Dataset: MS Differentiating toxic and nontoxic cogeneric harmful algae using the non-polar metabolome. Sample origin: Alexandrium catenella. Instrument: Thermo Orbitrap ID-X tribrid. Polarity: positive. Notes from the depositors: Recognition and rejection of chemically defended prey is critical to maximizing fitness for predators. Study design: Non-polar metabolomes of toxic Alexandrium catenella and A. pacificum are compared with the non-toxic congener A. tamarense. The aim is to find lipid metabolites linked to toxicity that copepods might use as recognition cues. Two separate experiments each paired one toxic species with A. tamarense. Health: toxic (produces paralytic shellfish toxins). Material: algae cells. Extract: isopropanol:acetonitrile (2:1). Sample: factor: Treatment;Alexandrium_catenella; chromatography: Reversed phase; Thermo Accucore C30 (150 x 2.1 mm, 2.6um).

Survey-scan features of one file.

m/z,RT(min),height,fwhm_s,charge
840.671,6.77,1.0e6,4,-
654.567,6.77,6.1e5,2,-
1385.048,6.77,5.6e5,2,1
961.733,6.77,5.3e5,2,-
990.833,6.77,5.2e5,8,1
874.656,6.77,5.0e5,4,1
856.703,6.78,2.3e6,4,1
906.740,6.78,2.2e6,3,1
976.751,6.78,1.3e6,6,-
1828.375,6.78,9.4e5,2,-
1216.932,6.78,9.0e5,4,1
898.750,6.78,5.6e5,10,-
1332.913,6.79,2.1e6,4,1
1797.303,6.79,1.7e6,2,1
173.448,6.79,1.4e6,2,-
880.724,6.79,1.0e6,4,1
907.722,6.79,8.6e5,20,-
1005.620,6.79,5.2e5,4,-
844.645,6.79,4.9e5,3,-
876.729,6.80,3.1e6,3,1
854.687,6.80,3.1e6,4,1
988.739,6.80,2.9e6,4,1
920.677,6.80,2.1e6,4,1
978.755,6.80,1.3e6,3,1
1852.274,6.80,1.2e6,3,1
1044.823,6.80,1.2e6,5,1
975.726,6.80,1.1e6,4,-
1516.421,6.80,6.8e5,3,1
846.293,6.80,6.7e5,3,-
980.704,6.80,6.1e5,7,-
831.691,6.80,5.5e5,9,-
946.806,6.80,4.9e5,3,-
959.687,6.80,3.7e6,4,1
992.770,6.80,1.1e6,3,-
848.698,6.80,1.1e6,5,1
766.656,6.80,9.7e5,4,1
973.703,6.80,9.7e5,4,-
987.769,6.80,9.3e5,13,-
1192.931,6.80,6.6e5,3,-
958.692,6.80,5.0e5,6,-
714.604,6.80,3.9e5,5,-
478.389,6.81,3.4e6,9,-
996.823,6.81,2.7e6,3,1
856.703,6.81,2.3e6,4,1
954.776,6.81,2.0e6,3,1
968.755,6.81,1.8e6,9,1
942.739,6.81,1.6e6,10,-
854.745,6.81,1.6e6,3,1
919.743,6.81,1.4e6,6,-
508.545,6.81,1.3e6,4,1
173.449,6.81,1.3e6,7,-
870.661,6.81,1.3e6,8,-
915.748,6.81,1.3e6,3,1
971.774,6.81,1.3e6,7,1
924.766,6.81,1.3e6,6,1
944.755,6.81,1.2e6,5,1
1011.842,6.81,1.1e6,3,-
750.559,6.81,8.3e5,13,1
764.574,6.81,6.9e5,24,-
647.459,6.81,6.8e5,4,-
1105.884,6.81,6.3e5,6,-
968.792,6.81,5.3e5,4,-
648.462,6.81,5.1e5,3,-
467.457,6.81,5.0e5,5,-
948.700,6.81,4.3e5,8,-
1042.807,6.81,3.9e5,4,-
887.568,6.82,4.0e6,3,1
958.750,6.82,2.7e6,10,1
1020.789,6.82,2.3e6,7,-
874.713,6.82,2.3e6,11,1
925.733,6.82,2.0e6,8,-
1064.849,6.82,1.8e6,4,1
898.714,6.82,1.6e6,13,1
890.745,6.82,1.5e6,3,-
988.818,6.82,1.5e6,4,1
1078.864,6.82,1.4e6,4,1
1010.838,6.82,1.0e6,3,-
1149.757,6.82,1.0e6,3,1
1020.823,6.82,9.8e5,5,1
953.605,6.82,9.0e5,4,1
894.740,6.82,7.3e5,5,-
917.579,6.82,7.0e5,3,-
1285.016,6.82,6.8e5,3,1
680.481,6.82,6.7e5,5,-
1014.834,6.82,6.5e5,2,-
1038.833,6.82,6.4e5,3,-
1047.842,6.82,5.8e5,3,-
1034.838,6.82,5.6e5,6,1
1012.817,6.82,4.8e5,4,-
994.807,6.82,4.7e5,7,-
848.735,6.82,4.5e5,6,-
995.774,6.83,2.6e6,7,1
931.701,6.83,2.4e6,4,-
1008.765,6.83,1.5e6,3,1
955.700,6.83,1.2e6,4,1
964.760,6.83,1.0e6,4,1
830.687,6.83,7.3e5,7,-
885.718,6.83,5.7e5,2,1
1044.771,6.84,3.1e6,3,1
614.572,6.84,3.1e6,3,1
